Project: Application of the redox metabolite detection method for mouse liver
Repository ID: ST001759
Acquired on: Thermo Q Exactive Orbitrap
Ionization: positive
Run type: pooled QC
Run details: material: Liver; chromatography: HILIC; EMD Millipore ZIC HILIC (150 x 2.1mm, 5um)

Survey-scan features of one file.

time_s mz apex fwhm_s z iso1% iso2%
172 168.123 4.5e5 12 - - -
175 260.185 2.5e6 21 1 14 -
178 316.211 2.9e5 20 1 18 -
183 74.096 1.2e7 27 - - -
184 144.982 1.3e6 20 1 7 48
184 430.126 9.0e5 30 - - -
184 544.457 8.8e5 84 - - -
184 572.488 3.5e5 85 1 37 -
184 432.123 3.0e5 27 - - -
190 130.159 1.3e6 12 - - -
190 304.299 2.9e5 54 1 32 -
192 545.461 3.1e5 70 - - -
193 123.055 1.3e8 13 1 0 -
193 124.059 8.4e6 13 1 3 -
196 74.097 9.9e6 7 - - -
196 153.066 1.6e6 16 1 7 -
196 148.043 3.8e5 15 - - -
196 154.050 2.9e5 12 - - -
198 416.110 1.7e6 37 1 22 32
199 246.170 2.2e6 18 1 12 -
199 436.342 3.1e5 81 - - -
201 130.159 1.2e6 27 - - -
202 250.093 9.6e6 16 1 11 1
204 136.062 3.2e5 18 - - -
207 74.096 1.0e7 27 - - -
210 445.978 4.7e6 21 1 16 12
211 474.009 1.9e6 12 1 17 14
211 466.907 4.4e5 12 1 16 20
211 121.040 3.1e5 16 - - -
214 450.933 9.8e5 13 1 20 14
215 413.137 3.8e5 25 1 26 -
215 231.072 3.7e5 15 1 10 -
220 185.092 2.5e6 16 1 9 -
220 419.964 9.2e5 37 - - -
221 74.096 6.0e6 22 - - -
226 815.936 6.6e5 40 - - -
226 377.145 2.8e5 22 1 18 -
229 113.071 3.4e5 16 - - -
230 442.037 4.9e5 29 1 18 -
232 809.978 4.5e5 23 1 36 -
233 232.154 1.5e7 22 1 12 1
234 414.006 1.6e7 23 1 16 8
236 150.112 4.7e5 19 - - -
243 418.961 6.3e6 37 - - -
243 814.933 2.0e6 38 - - -
243 434.935 1.1e6 40 1 17 -
243 420.956 4.9e5 37 1 21 -
243 816.931 4.9e5 38 1 34 -
243 172.097 3.6e5 22 - - -
243 311.164 3.4e5 335 - - -
249 268.104 5.1e6 19 1 11 -
251 74.096 5.6e6 15 - - -
251 276.180 3.9e5 22 1 14 -
252 836.914 3.9e5 19 1 35 26
252 217.118 3.3e5 21 - - -
254 251.077 2.8e5 16 - - -
257 74.096 6.3e6 22 - - -
257 220.118 2.7e6 21 1 10 1
257 180.087 5.6e5 31 1 8 -
267 271.092 3.2e5 21 1 15 -
272 136.062 2.5e6 19 1 7 -
278 74.096 5.7e6 9 - - -
284 166.086 7.2e6 8 - - -
285 218.139 7.6e6 21 1 10 1
285 114.066 1.4e6 20 1 5 -
285 416.110 6.2e5 26 - - -
290 141.066 1.2e6 24 1 7 -
293 74.096 5.8e6 23 - - -
294 166.086 1.3e7 14 1 10 -
294 120.081 7.6e6 20 1 9 -
294 413.137 9.2e5 21 1 17 5
296 176.113 1.1e6 20 - - -
297 129.105 5.1e5 20 - - -
299 158.118 7.1e6 20 1 8 -
305 427.074 6.5e5 26 - - -
305 254.125 3.3e5 21 1 12 -
306 276.180 9.8e5 23 1 14 -
315 137.046 2.1e7 20 1 6 -
315 182.104 1.2e6 21 1 8 -
315 148.060 6.1e5 47 - - -
315 138.043 3.2e5 20 - - -
321 144.102 3.2e6 6 - - -
321 159.028 1.4e6 23 1 5 -
323 132.102 2.6e6 6 - - -
329 132.102 5.5e6 6 - - -
330 262.165 7.2e5 21 - - -
332 144.102 1.2e7 11 1 8 -
335 132.102 6.5e6 15 1 7 -
336 86.096 1.9e6 24 1 6 -
344 130.159 1.3e6 122 - - -
351 198.087 4.3e6 13 1 8 -
351 132.102 3.4e6 6 - - -
351 162.076 1.3e6 18 1 8 -
351 219.097 1.1e6 12 1 12 -
351 114.091 8.1e5 158 - - -
351 204.115 6.1e5 15 - - -
351 362.217 4.0e5 12 1 20 -
351 432.087 3.0e5 10 - - -
353 410.104 5.7e5 12 1 15 7
353 85.028 4.2e5 16 - - -
